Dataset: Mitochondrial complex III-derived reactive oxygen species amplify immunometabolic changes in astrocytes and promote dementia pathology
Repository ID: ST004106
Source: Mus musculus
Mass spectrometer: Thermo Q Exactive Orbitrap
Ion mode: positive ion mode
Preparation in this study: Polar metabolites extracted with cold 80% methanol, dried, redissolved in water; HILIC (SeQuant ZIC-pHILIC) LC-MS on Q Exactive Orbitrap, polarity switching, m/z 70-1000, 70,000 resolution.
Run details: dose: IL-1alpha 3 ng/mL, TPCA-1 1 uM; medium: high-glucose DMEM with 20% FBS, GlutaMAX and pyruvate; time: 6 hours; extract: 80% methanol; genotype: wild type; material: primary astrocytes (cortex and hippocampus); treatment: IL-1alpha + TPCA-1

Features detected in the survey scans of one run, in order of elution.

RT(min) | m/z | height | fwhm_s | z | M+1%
0.58 | 136.062 | 3.2e5 | 18 | - | -
1.47 | 128.953 | 1.3e5 | 69 | - | -
1.52 | 144.927 | 3.4e4 | 55 | - | -
1.68 | 569.384 | 8.8e4 | 6 | - | -
1.68 | 83.063 | 4.5e4 | 5 | - | -
1.70 | 569.363 | 2.3e5 | 7 | 1 | 40
1.70 | 387.289 | 9.1e4 | 5 | - | -
1.70 | 90.064 | 8.0e4 | 10 | - | -
1.70 | 339.289 | 7.4e4 | 6 | - | -
1.70 | 888.570 | 7.2e4 | 12 | - | -
1.70 | 389.304 | 6.8e4 | 5 | - | -
1.70 | 746.481 | 6.7e4 | 6 | - | -
1.70 | 603.427 | 6.4e4 | 8 | - | -
1.70 | 604.496 | 6.3e4 | 11 | - | -
1.70 | 454.292 | 5.0e4 | 10 | - | -
1.70 | 429.240 | 4.2e4 | 6 | - | -
1.70 | 75.100 | 3.3e4 | 12 | - | -
1.70 | 207.077 | 3.2e4 | 53 | - | -
1.72 | 662.571 | 3.4e5 | 12 | 1 | 38
1.72 | 660.555 | 2.7e5 | 10 | 1 | 57
1.72 | 950.633 | 1.6e5 | 7 | 1 | 69
1.72 | 361.273 | 1.4e5 | 12 | - | -
1.72 | 860.541 | 1.2e5 | 9 | 1 | 41
1.72 | 862.557 | 1.0e5 | 11 | 1 | 59
1.72 | 864.572 | 1.0e5 | 10 | 1 | 51
1.72 | 758.220 | 9.0e4 | 15 | 1 | 56
1.72 | 695.357 | 6.8e4 | 8 | - | -
1.72 | 878.571 | 6.2e4 | 12 | - | -
1.72 | 686.570 | 6.1e4 | 7 | - | -
1.72 | 547.402 | 6.1e4 | 12 | - | -
1.72 | 261.148 | 5.4e4 | 6 | - | -
1.74 | 492.323 | 4.6e5 | 12 | 1 | 26
1.74 | 449.336 | 4.3e5 | 13 | - | -
1.74 | 86.950 | 4.1e5 | 4 | - | -
1.74 | 654.330 | 4.0e5 | 11 | 1 | 35
1.74 | 674.461 | 3.8e5 | 8 | 1 | 49
1.74 | 279.158 | 2.7e5 | 11 | - | -
1.74 | 576.465 | 2.6e5 | 10 | 1 | 35
1.74 | 534.406 | 2.5e5 | 8 | - | -
1.74 | 475.296 | 2.0e5 | 11 | 1 | 31
1.74 | 518.368 | 1.9e5 | 10 | - | -
1.74 | 684.202 | 9.9e4 | 10 | - | -
1.74 | 658.539 | 8.9e4 | 7 | - | -
1.74 | 772.524 | 8.9e4 | 11 | - | -
1.74 | 538.519 | 8.7e4 | 14 | - | -
1.74 | 436.342 | 8.2e4 | 9 | - | -
1.74 | 886.554 | 8.1e4 | 11 | - | -
1.74 | 637.304 | 7.9e4 | 11 | - | -
1.74 | 84.057 | 7.8e4 | 8 | - | -
1.74 | 536.165 | 7.3e4 | 13 | - | -
1.74 | 658.509 | 7.0e4 | 7 | - | -
1.74 | 690.456 | 6.6e4 | 7 | - | -
1.74 | 84.730 | 5.4e4 | 8 | - | -
1.76 | 860.613 | 3.3e5 | 11 | 1 | 41
1.76 | 854.567 | 3.0e5 | 11 | 1 | 62
1.76 | 822.634 | 2.1e5 | 13 | - | -
1.76 | 413.265 | 1.8e5 | 11 | - | -
1.76 | 882.598 | 1.8e5 | 13 | 1 | 84
1.76 | 797.622 | 1.4e5 | 11 | - | -
1.76 | 167.034 | 1.3e5 | 10 | - | -
1.76 | 92.732 | 1.2e5 | 7 | - | -
1.76 | 800.613 | 1.1e5 | 12 | - | -
1.76 | 464.373 | 1.1e5 | 14 | - | -
1.76 | 816.587 | 1.1e5 | 12 | - | -
1.76 | 89.728 | 1.1e5 | 6 | - | -
1.76 | 414.269 | 1.0e5 | 6 | - | -
1.76 | 83.392 | 5.5e4 | 12 | - | -
1.76 | 196.008 | 5.4e4 | 12 | - | -
1.76 | 113.132 | 4.4e4 | 8 | - | -
1.76 | 157.667 | 4.1e4 | 7 | - | -
1.78 | 778.572 | 4.6e5 | 14 | 1 | 54
1.78 | 746.603 | 4.5e5 | 14 | - | -
1.78 | 90.065 | 4.2e5 | 11 | - | -
1.78 | 744.588 | 3.4e5 | 13 | 1 | 41
1.78 | 89.953 | 3.3e5 | 12 | - | -
1.78 | 822.598 | 3.2e5 | 12 | 1 | 57
1.78 | 790.571 | 3.2e5 | 11 | 1 | 47
1.78 | 820.619 | 2.9e5 | 12 | 1 | 67
1.78 | 820.582 | 2.8e5 | 10 | 1 | 63
1.78 | 87.062 | 2.7e5 | 13 | - | -
1.78 | 89.840 | 2.6e5 | 12 | - | -
1.78 | 84.284 | 2.4e5 | 13 | - | -
1.78 | 884.613 | 2.4e5 | 11 | 1 | 60
1.78 | 89.617 | 2.3e5 | 12 | - | -
1.78 | 862.628 | 2.2e5 | 7 | 1 | 44
1.78 | 716.557 | 1.8e5 | 14 | - | -
1.78 | 482.405 | 1.8e5 | 10 | - | -
1.78 | 762.503 | 1.3e5 | 11 | - | -
1.78 | 86.727 | 1.2e5 | 11 | - | -
1.78 | 89.951 | 1.2e5 | 13 | - | -
1.78 | 702.539 | 1.1e5 | 8 | 1 | 52
1.78 | 818.566 | 1.1e5 | 13 | 1 | 76
1.78 | 87.061 | 1.1e5 | 13 | - | -
1.78 | 228.195 | 1.1e5 | 10 | - | -
1.78 | 887.561 | 1.0e5 | 17 | - | -
1.78 | 81.169 | 1.0e5 | 6 | - | -
1.78 | 864.645 | 1.0e5 | 10 | - | -
1.78 | 84.283 | 9.7e4 | 13 | - | -
1.78 | 92.956 | 9.2e4 | 11 | - | -
1.78 | 121.028 | 9.0e4 | 7 | - | -
1.78 | 89.616 | 8.1e4 | 12 | - | -
1.78 | 753.524 | 8.0e4 | 12 | - | -
1.78 | 92.843 | 7.4e4 | 10 | - | -
1.78 | 81.616 | 7.0e4 | 17 | - | -
1.78 | 81.728 | 6.0e4 | 12 | - | -
1.78 | 848.614 | 4.1e4 | 8 | - | -
1.78 | 459.385 | 3.2e4 | 7 | - | -
1.80 | 84.619 | 4.1e5 | 14 | - | -
1.80 | 84.506 | 3.7e5 | 6 | - | -
1.80 | 778.535 | 3.1e5 | 12 | 1 | 51
1.80 | 718.572 | 3.0e5 | 15 | 1 | 50
1.80 | 742.535 | 2.8e5 | 14 | 1 | 41
1.80 | 86.949 | 2.5e5 | 10 | - | -
1.80 | 627.534 | 2.3e5 | 15 | - | -
1.80 | 399.250 | 2.2e5 | 13 | - | -
1.80 | 90.177 | 2.0e5 | 13 | - | -
1.80 | 81.505 | 1.9e5 | 15 | - | -
1.80 | 87.399 | 1.8e5 | 13 | - | -
1.80 | 570.456 | 1.5e5 | 10 | - | -
1.80 | 825.617 | 1.5e5 | 5 | - | -
1.80 | 526.431 | 1.4e5 | 6 | - | -
1.80 | 764.556 | 1.2e5 | 11 | 1 | 46
1.80 | 394.352 | 1.2e5 | 12 | - | -
1.80 | 87.175 | 1.0e5 | 11 | - | -
1.80 | 84.731 | 1.0e5 | 10 | - | -
1.80 | 244.190 | 9.7e4 | 11 | - | -
1.80 | 614.483 | 9.2e4 | 10 | - | -
1.80 | 742.571 | 8.2e4 | 14 | - | -
1.80 | 600.467 | 7.2e4 | 8 | - | -
1.80 | 85.393 | 6.2e4 | 5 | - | -
1.80 | 87.397 | 5.9e4 | 14 | - | -
1.80 | 192.864 | 5.7e4 | 11 | - | -
1.80 | 88.288 | 5.7e4 | 7 | - | -
1.80 | 85.169 | 4.4e4 | 14 | - | -
1.80 | 87.173 | 4.4e4 | 14 | - | -
1.80 | 82.950 | 4.0e4 | 8 | - | -
1.80 | 498.399 | 3.9e4 | 7 | - | -
1.80 | 86.725 | 3.6e4 | 8 | - | -
1.80 | 591.403 | 3.5e4 | 13 | - | -
1.82 | 81.393 | 4.6e5 | 14 | - | -
1.82 | 728.521 | 4.1e5 | 15 | 1 | 52
1.82 | 818.603 | 3.8e5 | 10 | 1 | 47
1.82 | 902.573 | 2.9e5 | 14 | 1 | 52
1.82 | 839.561 | 2.2e5 | 19 | - | -
1.82 | 811.666 | 2.2e5 | 12 | 1 | 46
1.82 | 841.576 | 2.1e5 | 15 | 1 | 62
1.82 | 184.073 | 1.8e5 | 19 | - | -
1.82 | 438.378 | 1.8e5 | 14 | - | -
1.82 | 81.392 | 1.7e5 | 14 | - | -
1.82 | 84.618 | 1.6e5 | 14 | - | -
1.82 | 824.613 | 1.6e5 | 17 | - | -
1.82 | 678.505 | 1.6e5 | 18 | - | -
1.82 | 738.505 | 1.5e5 | 14 | 1 | 31
1.82 | 692.521 | 1.4e5 | 14 | 1 | 53
1.82 | 738.541 | 1.2e5 | 17 | - | -
1.82 | 450.340 | 1.1e5 | 13 | - | -
1.82 | 823.638 | 1.1e5 | 12 | 1 | 67
1.82 | 78.503 | 9.4e4 | 12 | - | -
1.82 | 468.389 | 9.1e4 | 19 | - | -
1.82 | 87.510 | 9.0e4 | 10 | - | -
1.82 | 880.581 | 8.7e4 | 11 | - | -
1.82 | 90.175 | 8.6e4 | 13 | - | -
1.82 | 723.511 | 8.0e4 | 12 | - | -
1.82 | 726.504 | 7.5e4 | 12 | - | -
1.82 | 78.173 | 7.4e4 | 14 | - | -
1.82 | 87.622 | 6.5e4 | 14 | - | -
1.82 | 196.004 | 4.4e4 | 10 | - | -
1.82 | 93.067 | 3.5e4 | 6 | - | -
1.82 | 190.271 | 3.3e4 | 6 | - | -
1.82 | 186.592 | 3.3e4 | 8 | - | -
1.84 | 812.545 | 4.6e5 | 15 | 1 | 41
1.84 | 753.560 | 3.6e5 | 17 | 1 | 55
1.84 | 747.607 | 2.3e5 | 14 | - | -
1.84 | 81.617 | 2.2e5 | 15 | - | -
1.84 | 728.556 | 1.4e5 | 15 | 1 | 30
1.84 | 760.655 | 1.4e5 | 12 | - | -
1.84 | 876.557 | 1.1e5 | 18 | - | -
1.84 | 784.511 | 9.7e4 | 11 | - | -
1.84 | 868.649 | 8.3e4 | 15 | - | -
1.84 | 802.535 | 7.5e4 | 10 | - | -
1.84 | 817.590 | 7.0e4 | 11 | - | -
1.84 | 90.289 | 3.3e4 | 8 | - | -
1.86 | 716.521 | 1.9e5 | 14 | 1 | 45
1.86 | 448.362 | 1.4e5 | 14 | - | -
1.86 | 326.305 | 1.3e5 | 15 | - | -
1.86 | 486.306 | 1.2e5 | 13 | - | -
1.86 | 866.635 | 1.1e5 | 21 | 1 | 59
1.86 | 628.537 | 1.1e5 | 12 | - | -
1.86 | 625.518 | 1.0e5 | 18 | - | -
1.86 | 762.529 | 9.6e4 | 26 | 1 | 69
1.86 | 772.618 | 8.8e4 | 14 | - | -
1.86 | 424.363 | 8.6e4 | 13 | - | -
1.86 | 350.326 | 7.9e4 | 13 | - | -
1.86 | 226.180 | 7.7e4 | 7 | - | -
1.86 | 329.153 | 7.5e4 | 15 | - | -
1.86 | 81.503 | 7.0e4 | 16 | - | -
1.86 | 500.378 | 6.2e4 | 15 | - | -
1.86 | 776.607 | 5.3e4 | 14 | - | -
1.86 | 746.512 | 4.2e4 | 12 | - | -
1.86 | 680.450 | 3.9e4 | 11 | - | -
1.86 | 454.373 | 3.4e4 | 11 | - | -
1.88 | 415.211 | 4.6e5 | 17 | 1 | 27
1.88 | 721.555 | 3.1e5 | 14 | 1 | 16
1.88 | 398.261 | 2.1e5 | 14 | - | -
1.88 | 566.301 | 1.3e5 | 18 | - | -
1.88 | 690.506 | 1.0e5 | 8 | - | -
1.88 | 717.558 | 1.0e5 | 15 | - | -
1.88 | 720.586 | 8.0e4 | 17 | - | -
1.88 | 679.509 | 7.7e4 | 10 | - | -
1.88 | 380.336 | 7.7e4 | 10 | - | -
1.88 | 512.415 | 6.6e4 | 16 | - | -
1.88 | 87.510 | 6.6e4 | 6 | - | -
1.88 | 714.505 | 6.4e4 | 6 | - | -
1.88 | 680.521 | 6.3e4 | 13 | - | -
1.88 | 287.221 | 6.0e4 | 18 | - | -
1.88 | 140.011 | 6.0e4 | 17 | - | -
1.88 | 78.285 | 4.7e4 | 5 | - | -
1.90 | 473.264 | 4.7e5 | 15 | 1 | 27
1.90 | 729.589 | 4.0e5 | 17 | 1 | 38
1.90 | 840.572 | 3.5e5 | 17 | - | -
1.90 | 486.345 | 2.3e5 | 15 | - | -
1.90 | 387.192 | 1.7e5 | 18 | 1 | 32
1.90 | 442.337 | 1.6e5 | 14 | - | -
1.90 | 676.547 | 1.3e5 | 15 | - | -
1.90 | 445.245 | 1.3e5 | 17 | - | -
1.90 | 717.589 | 1.2e5 | 18 | - | -
1.90 | 759.634 | 1.1e5 | 20 | - | -
1.90 | 740.555 | 1.0e5 | 13 | 1 | 57
1.90 | 757.621 | 9.5e4 | 19 | - | -
1.90 | 840.620 | 7.3e4 | 24 | - | -
1.90 | 885.546 | 6.0e4 | 14 | - | -
1.90 | 811.532 | 5.9e4 | 14 | - | -
1.92 | 285.133 | 4.4e5 | 17 | - | -
1.92 | 813.681 | 3.2e5 | 20 | 1 | 58
1.92 | 689.558 | 2.6e5 | 15 | - | -
1.92 | 115.123 | 1.5e5 | 19 | - | -
1.92 | 358.222 | 1.4e5 | 22 | - | -
1.92 | 78.174 | 1.3e5 | 14 | - | -
1.92 | 818.637 | 1.1e5 | 34 | - | -
1.92 | 785.649 | 1.1e5 | 19 | - | -
1.92 | 694.536 | 1.0e5 | 17 | - | -
1.92 | 828.549 | 8.9e4 | 24 | - | -
1.92 | 429.248 | 8.6e4 | 13 | - | -
1.92 | 404.219 | 8.6e4 | 13 | - | -
1.92 | 673.526 | 8.2e4 | 13 | - | -
1.92 | 371.351 | 8.2e4 | 17 | - | -
1.92 | 358.277 | 8.1e4 | 19 | - | -
1.92 | 716.434 | 5.9e4 | 7 | - | -
1.92 | 227.200 | 4.9e4 | 8 | - | -
1.92 | 835.534 | 4.0e4 | 12 | - | -
1.94 | 356.261 | 2.5e5 | 19 | 1 | 29
1.94 | 323.185 | 1.9e5 | 15 | - | -
1.94 | 440.280 | 8.9e4 | 20 | - | -
1.94 | 395.242 | 7.3e4 | 14 | - | -
1.94 | 430.279 | 6.3e4 | 16 | - | -
1.94 | 413.253 | 4.6e4 | 10 | - | -
1.96 | 675.542 | 3.1e5 | 17 | - | -
1.96 | 419.239 | 1.3e5 | 19 | - | -
1.96 | 258.242 | 9.6e4 | 14 | - | -
1.96 | 725.557 | 8.2e4 | 18 | - | -
1.96 | 195.138 | 7.4e4 | 12 | - | -
1.96 | 213.148 | 7.4e4 | 16 | - | -
1.96 | 672.408 | 7.3e4 | 11 | - | -
1.96 | 572.334 | 6.5e4 | 5 | - | -
1.96 | 237.196 | 6.1e4 | 87 | - | -
1.96 | 264.159 | 4.7e4 | 11 | - | -
1.98 | 330.245 | 4.3e5 | 18 | 1 | 20
1.98 | 384.295 | 3.4e5 | 14 | 1 | 21
1.98 | 309.159 | 2.7e5 | 12 | - | -
1.98 | 367.268 | 1.0e5 | 14 | - | -
1.98 | 536.406 | 7.9e4 | 14 | - | -
1.98 | 694.421 | 6.3e4 | 13 | 2 | 72
1.98 | 286.136 | 6.1e4 | 15 | - | -
1.98 | 446.274 | 5.9e4 | 13 | - | -
1.98 | 584.857 | 4.5e4 | 23 | - | -
1.98 | 841.621 | 4.2e4 | 6 | - | -
2.00 | 326.253 | 3.3e5 | 12 | - | -
2.00 | 230.175 | 9.9e4 | 12 | - | -
2.00 | 628.382 | 8.9e4 | 22 | 2 | 74
2.00 | 558.318 | 8.0e4 | 18 | - | -
2.00 | 454.388 | 7.5e4 | 21 | - | -
2.00 | 552.401 | 6.5e4 | 23 | - | -
2.00 | 367.212 | 6.1e4 | 10 | - | -
2.00 | 244.190 | 3.9e4 | 8 | - | -
2.02 | 172.169 | 1.5e5 | 13 | - | -
2.02 | 379.248 | 1.1e5 | 20 | - | -
2.02 | 297.084 | 8.9e4 | 10 | - | -
2.02 | 269.099 | 8.8e4 | 14 | - | -
2.02 | 295.226 | 6.8e4 | 16 | - | -
2.02 | 272.221 | 6.0e4 | 12 | - | -
2.02 | 556.303 | 5.8e4 | 22 | - | -
2.04 | 288.253 | 1.8e5 | 22 | - | -
2.04 | 199.180 | 1.7e5 | 29 | - | -
2.04 | 159.157 | 1.3e5 | 28 | - | -
2.04 | 291.180 | 1.3e5 | 13 | - | -
2.04 | 696.437 | 1.1e5 | 18 | - | -
2.04 | 551.390 | 7.3e4 | 26 | - | -
2.04 | 84.057 | 6.2e4 | 73 | - | -
2.04 | 574.384 | 5.4e4 | 18 | - | -
2.04 | 185.291 | 4.1e4 | 13 | - | -
2.06 | 428.374 | 3.7e5 | 23 | 1 | 35
2.06 | 530.287 | 1.5e5 | 19 | 1 | 32
2.06 | 330.263 | 1.1e5 | 12 | - | -
2.06 | 450.358 | 1.0e5 | 19 | - | -
2.06 | 606.369 | 9.5e4 | 18 | - | -
2.06 | 357.235 | 8.1e4 | 14 | - | -
2.06 | 466.175 | 7.0e4 | 19 | - | -
2.06 | 327.256 | 6.8e4 | 5 | - | -
2.06 | 289.292 | 6.0e4 | 11 | - | -
2.06 | 359.163 | 5.7e4 | 11 | - | -
2.06 | 244.227 | 4.7e4 | 24 | - | -
2.06 | 360.362 | 4.3e4 | 11 | - | -
2.08 | 506.360 | 2.9e5 | 22 | 1 | 30
2.08 | 207.159 | 1.1e5 | 13 | - | -
2.08 | 218.154 | 8.2e4 | 12 | - | -
2.08 | 123.080 | 6.1e4 | 24 | - | -
2.08 | 554.287 | 6.0e4 | 25 | - | -
2.08 | 371.290 | 5.3e4 | 10 | - | -
2.08 | 401.262 | 4.8e4 | 14 | - | -
2.08 | 446.295 | 4.7e4 | 7 | - | -
2.08 | 435.214 | 4.1e4 | 8 | - | -
2.08 | 736.431 | 3.9e4 | 8 | - | -
2.08 | 349.233 | 3.6e4 | 7 | - | -
2.10 | 448.341 | 4.5e5 | 22 | 1 | 31
2.10 | 608.384 | 3.7e5 | 17 | 1 | 29
2.10 | 572.370 | 3.4e5 | 22 | 1 | 43
2.10 | 652.410 | 2.3e5 | 17 | 1 | 31
2.10 | 550.386 | 2.1e5 | 22 | - | -
2.10 | 285.094 | 1.1e5 | 14 | - | -
2.10 | 538.386 | 1.0e5 | 23 | - | -
2.10 | 584.356 | 8.4e4 | 20 | - | -
2.10 | 650.395 | 7.7e4 | 20 | 2 | 77
2.10 | 648.379 | 7.2e4 | 18 | - | -
2.10 | 127.112 | 4.9e4 | 20 | - | -
2.10 | 308.206 | 4.8e4 | 10 | - | -
2.10 | 562.844 | 4.1e4 | 11 | - | -
2.12 | 570.355 | 3.9e5 | 19 | 1 | 36
2.12 | 568.339 | 3.3e5 | 21 | - | -
2.12 | 170.128 | 1.3e5 | 28 | - | -
2.12 | 548.372 | 9.8e4 | 17 | - | -
2.12 | 258.279 | 6.9e4 | 18 | - | -
2.12 | 368.352 | 5.0e4 | 23 | - | -
2.14 | 604.352 | 7.9e4 | 15 | - | -
2.14 | 495.363 | 7.4e4 | 21 | - | -
2.14 | 532.338 | 5.7e4 | 23 | - | -
2.14 | 332.069 | 5.3e4 | 8 | - | -
2.14 | 259.190 | 3.5e4 | 66 | - | -
2.16 | 509.379 | 1.5e5 | 22 | - | -
2.16 | 318.300 | 8.8e4 | 16 | - | -
2.16 | 560.328 | 8.2e4 | 12 | - | -
2.16 | 422.326 | 7.6e4 | 21 | - | -
2.16 | 313.237 | 5.8e4 | 19 | - | -
2.16 | 692.405 | 5.8e4 | 17 | - | -
2.16 | 527.379 | 5.8e4 | 21 | - | -
2.18 | 412.341 | 1.1e5 | 21 | - | -
2.18 | 569.342 | 1.0e5 | 21 | - | -
2.18 | 216.195 | 9.1e4 | 12 | - | -
2.18 | 536.370 | 9.0e4 | 17 | - | -
2.18 | 285.205 | 5.7e4 | 11 | - | -
2.18 | 580.408 | 5.5e4 | 17 | - | -
2.18 | 267.195 | 4.8e4 | 13 | - | -
2.18 | 466.297 | 4.0e4 | 15 | - | -
2.20 | 424.341 | 2.4e5 | 23 | - | -
2.20 | 434.339 | 2.0e5 | 21 | 1 | 27
2.20 | 288.289 | 1.9e5 | 28 | - | -
2.20 | 386.326 | 1.4e5 | 18 | 1 | 26
2.20 | 446.325 | 1.2e5 | 22 | - | -
2.20 | 302.232 | 8.6e4 | 13 | - | -
2.20 | 436.253 | 7.6e4 | 16 | - | -
2.20 | 234.148 | 4.9e4 | 11 | - | -
2.20 | 237.169 | 4.4e4 | 7 | - | -
2.22 | 494.360 | 2.5e5 | 27 | - | -
2.22 | 554.392 | 1.6e5 | 21 | - | -
2.22 | 530.323 | 1.4e5 | 25 | - | -
2.22 | 565.361 | 1.4e5 | 16 | - | -
2.22 | 414.357 | 9.7e4 | 22 | - | -
2.22 | 436.355 | 8.2e4 | 23 | - | -
2.22 | 297.242 | 7.1e4 | 24 | - | -
2.22 | 562.325 | 5.5e4 | 18 | - | -
2.22 | 315.252 | 4.8e4 | 11 | - | -
2.22 | 560.309 | 4.5e4 | 20 | - | -
2.22 | 116.107 | 3.6e4 | 14 | - | -
2.22 | 538.422 | 3.4e4 | 7 | - | -
2.24 | 466.329 | 3.5e5 | 25 | 1 | 31
2.24 | 508.339 | 2.9e5 | 22 | 1 | 32
2.24 | 526.292 | 2.3e5 | 21 | 1 | 37
2.24 | 230.247 | 1.6e5 | 17 | - | -
2.24 | 528.308 | 1.4e5 | 20 | 1 | 38
2.24 | 516.304 | 1.2e5 | 20 | - | -
2.24 | 566.321 | 1.1e5 | 18 | - | -
2.24 | 496.301 | 8.4e4 | 23 | - | -
2.24 | 290.268 | 7.1e4 | 18 | - | -
2.24 | 510.392 | 6.5e4 | 23 | - | -
2.24 | 753.447 | 6.4e4 | 25 | - | -
2.24 | 496.308 | 6.3e4 | 22 | - | -
2.24 | 582.423 | 6.2e4 | 16 | - | -
2.24 | 465.316 | 5.9e4 | 23 | - | -
2.24 | 342.336 | 5.6e4 | 22 | - | -
2.24 | 496.369 | 4.9e4 | 20 | - | -
2.24 | 329.316 | 3.8e4 | 12 | - | -
